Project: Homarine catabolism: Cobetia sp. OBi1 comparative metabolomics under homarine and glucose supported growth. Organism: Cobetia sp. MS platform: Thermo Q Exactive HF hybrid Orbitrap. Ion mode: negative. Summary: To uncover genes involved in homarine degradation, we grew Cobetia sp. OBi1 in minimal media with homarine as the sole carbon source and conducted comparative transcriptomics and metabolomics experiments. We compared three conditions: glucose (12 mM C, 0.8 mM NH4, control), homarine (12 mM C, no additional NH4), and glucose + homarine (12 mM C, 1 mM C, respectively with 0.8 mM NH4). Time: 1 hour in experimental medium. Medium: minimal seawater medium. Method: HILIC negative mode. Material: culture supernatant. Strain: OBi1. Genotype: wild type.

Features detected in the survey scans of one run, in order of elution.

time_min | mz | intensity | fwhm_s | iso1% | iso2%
8.16 | 227.175 | 1.1e5 | 25 | - | -
8.18 | 184.002 | 7.4e4 | 16 | - | -
8.19 | 177.996 | 2.3e5 | 12 | - | -
8.19 | 336.899 | 8.5e4 | 16 | - | -
8.19 | 117.091 | 7.1e4 | 38 | - | -
8.21 | 170.996 | 8.5e4 | 79 | - | -
8.22 | 155.988 | 1.2e5 | 13 | - | -
8.22 | 79.956 | 6.4e4 | 16 | - | -
8.24 | 376.978 | 2.3e5 | 14 | - | -
8.24 | 168.050 | 1.0e5 | 59 | - | -
8.24 | 490.036 | 9.4e4 | 28 | - | -
8.25 | 102.055 | 2.2e5 | 74 | - | -
8.25 | 212.017 | 1.1e5 | 19 | - | -
8.25 | 239.096 | 9.8e4 | 24 | - | -
8.25 | 199.007 | 8.1e4 | 22 | - | -
8.25 | 302.966 | 6.9e4 | 8 | - | -
8.27 | 170.004 | 1.5e5 | 15 | - | -
8.27 | 110.024 | 1.1e5 | 27 | - | -
8.27 | 146.024 | 9.3e4 | 13 | - | -
8.28 | 227.057 | 1.1e5 | 6 | - | -
8.28 | 448.180 | 9.7e4 | 24 | - | -
8.28 | 215.082 | 6.1e4 | 10 | - | -
8.30 | 248.080 | 1.3e5 | 21 | - | -
8.30 | 239.140 | 7.6e4 | 5 | - | -
8.31 | 489.035 | 3.8e5 | 43 | - | -
8.31 | 175.021 | 8.3e4 | 5 | - | -
8.33 | 159.067 | 2.6e5 | 6 | - | -
8.33 | 67.029 | 1.7e5 | 17 | - | -
8.34 | 92.024 | 5.4e5 | 5 | - | -
8.34 | 68.013 | 4.4e5 | 5 | - | -
8.34 | 82.029 | 4.4e5 | 5 | - | -
8.34 | 148.051 | 3.7e5 | 6 | - | -
8.34 | 131.035 | 3.5e5 | 6 | - | -
8.34 | 163.062 | 3.4e5 | 5 | - | -
8.34 | 123.055 | 3.3e5 | 6 | - | -
8.34 | 134.035 | 3.1e5 | 6 | - | -
8.34 | 136.051 | 3.1e5 | 17 | - | -
8.34 | 259.074 | 3.0e5 | 62 | - | -
8.34 | 150.067 | 2.8e5 | 7 | - | -
8.34 | 122.035 | 2.7e5 | 5 | - | -
8.34 | 138.066 | 2.6e5 | 5 | - | -
8.34 | 111.055 | 2.5e5 | 6 | - | -
8.34 | 95.024 | 2.4e5 | 5 | - | -
8.34 | 65.997 | 2.3e5 | 6 | - | -
8.34 | 110.035 | 2.0e5 | 6 | - | -
8.34 | 134.072 | 1.6e5 | 4 | - | -
8.34 | 100.039 | 1.3e5 | 52 | - | -
8.34 | 149.046 | 1.2e5 | 22 | - | -
8.34 | 161.083 | 1.0e5 | 15 | - | -
8.34 | 116.024 | 9.6e4 | 6 | - | -
8.34 | 184.062 | 8.0e4 | 17 | - | -
8.34 | 179.056 | 7.9e4 | 6 | - | -
8.34 | 80.916 | 7.6e4 | 5 | - | -
8.34 | 188.093 | 7.2e4 | 17 | - | -
8.36 | 132.029 | 1.5e5 | 10 | - | -
8.36 | 76.987 | 9.9e4 | 6 | - | -
8.36 | 121.040 | 9.5e4 | 22 | - | -
8.38 | 136.012 | 1.0e5 | 11 | - | -
8.38 | 203.093 | 7.7e4 | 11 | - | -
8.38 | 164.035 | 7.0e4 | 18 | - | -
8.38 | 94.029 | 6.9e4 | 9 | - | -
8.39 | 61.017 | 1.3e5 | 21 | - | -
8.41 | 94.992 | 9.9e4 | 17 | - | -
8.41 | 215.082 | 6.8e4 | 10 | - | -
8.42 | 312.900 | 9.3e4 | 8 | - | -
8.42 | 448.180 | 6.6e4 | 16 | - | -
8.45 | 299.092 | 6.1e4 | 9 | - | -
8.45 | 293.892 | 6.0e4 | 7 | - | -
8.47 | 165.078 | 1.1e5 | 11 | - | -
8.48 | 311.902 | 1.1e5 | 38 | - | -
8.48 | 179.997 | 9.6e4 | 10 | - | -
8.48 | 225.089 | 7.7e4 | 11 | - | -
8.51 | 216.992 | 1.1e5 | 12 | - | -
8.51 | 134.071 | 9.6e4 | 10 | - | -
8.53 | 187.062 | 8.3e4 | 7 | - | -
8.53 | 110.043 | 7.1e4 | 16 | - | -
8.53 | 160.051 | 6.5e4 | 13 | - | -
8.54 | 96.008 | 1.1e5 | 32 | - | -
8.54 | 173.046 | 9.5e4 | 11 | - | -
8.54 | 212.132 | 9.1e4 | 6 | - | -
8.54 | 172.062 | 8.7e4 | 12 | - | -
8.54 | 152.046 | 7.4e4 | 7 | - | -
8.56 | 127.050 | 7.1e4 | 7 | - | -
8.56 | 134.972 | 6.3e4 | 11 | - | -
8.57 | 312.899 | 1.3e5 | 9 | - | -
8.57 | 227.058 | 9.2e4 | 25 | - | -
8.59 | 124.040 | 7.5e4 | 13 | - | -
8.61 | 221.024 | 1.8e5 | 13 | - | -
8.62 | 93.017 | 9.6e4 | 6 | - | -
8.62 | 200.997 | 7.2e4 | 26 | - | -
8.64 | 341.023 | 1.5e5 | 12 | - | -
8.64 | 191.493 | 1.3e5 | 11 | - | -
8.64 | 96.969 | 6.5e4 | 10 | - | -
8.65 | 118.014 | 1.0e5 | 14 | - | -
8.67 | 93.034 | 3.6e5 | 48 | - | -
8.67 | 61.027 | 9.7e4 | 72 | - | -
8.67 | 63.961 | 7.1e4 | 25 | - | -
8.68 | 210.059 | 4.0e5 | 19 | - | -
8.68 | 93.019 | 1.0e5 | 6 | - | -
8.68 | 215.083 | 8.4e4 | 15 | - | -
